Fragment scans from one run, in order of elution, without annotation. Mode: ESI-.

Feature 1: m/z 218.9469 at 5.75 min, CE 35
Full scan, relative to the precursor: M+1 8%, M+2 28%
* m=210.8007 i=541
* m=145.0135 i=999
* m=101.0239 i=956
* m=89.0096 i=538
* m=82.9910 i=474
* m=64.0791 i=485
* m=59.0134 i=988

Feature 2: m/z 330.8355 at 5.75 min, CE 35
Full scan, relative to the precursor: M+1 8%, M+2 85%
* m=302.3204 i=279
* m=291.9841 i=356
* m=256.9018 i=446
* m=253.0745 i=328
* m=242.2007 i=292
* m=228.1575 i=271
* m=182.9694 i=905
* m=150.0144 i=375
* m=150.0074 i=334
* m=150.0002 i=401
* m=149.9853 i=369
* m=149.9782 i=361
* m=149.9637 i=280
* m=123.1467 i=275
* m=108.9014 i=999
* m=98.0214 i=287
* m=59.0134 i=373
* m=50.9691 i=286

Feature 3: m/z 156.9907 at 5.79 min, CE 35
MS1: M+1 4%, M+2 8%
* m=59.0135 i=999

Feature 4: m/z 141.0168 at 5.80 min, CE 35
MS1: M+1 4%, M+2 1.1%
* m=59.0135 i=999

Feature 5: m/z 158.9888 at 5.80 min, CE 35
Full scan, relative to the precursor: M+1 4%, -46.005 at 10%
* m=61.0177 i=54
* m=59.0135 i=999

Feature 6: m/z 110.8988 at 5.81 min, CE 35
* m=105.1256 i=993
* m=52.9478 i=897
* m=52.0475 i=999

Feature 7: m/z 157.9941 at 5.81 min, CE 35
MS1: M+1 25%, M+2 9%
* m=60.0169 i=302
* m=59.0135 i=999

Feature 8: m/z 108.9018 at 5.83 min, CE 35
* m=77.4676 i=999
* m=53.7984 i=726

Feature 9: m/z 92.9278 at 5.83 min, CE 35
* m=65.0140 i=999
* m=64.0063 i=386
* m=59.0134 i=625

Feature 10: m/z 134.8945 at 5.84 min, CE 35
* m=134.8940 i=999
* m=116.0065 i=380
* m=107.0358 i=167
* m=103.8983 i=121
* m=99.9251 i=386
* m=88.9671 i=129
* m=84.1032 i=130
* m=76.8779 i=137
* m=72.9926 i=162
* m=72.0167 i=260
* m=71.0134 i=372
* m=70.0684 i=139
* m=59.0133 i=232

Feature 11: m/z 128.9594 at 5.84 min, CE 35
* m=85.0984 i=427
* m=66.9259 i=396
* m=59.0134 i=491
* m=57.0341 i=999

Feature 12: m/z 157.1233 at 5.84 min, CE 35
* m=59.0135 i=999

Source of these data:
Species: Vibrio cholerae
MS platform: Thermo Fusion Orbitrap
Run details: material: bacterial cells; method: hilic neg; genotype: wild type; strain: N16961 background; sample source: Bacterial origin
Data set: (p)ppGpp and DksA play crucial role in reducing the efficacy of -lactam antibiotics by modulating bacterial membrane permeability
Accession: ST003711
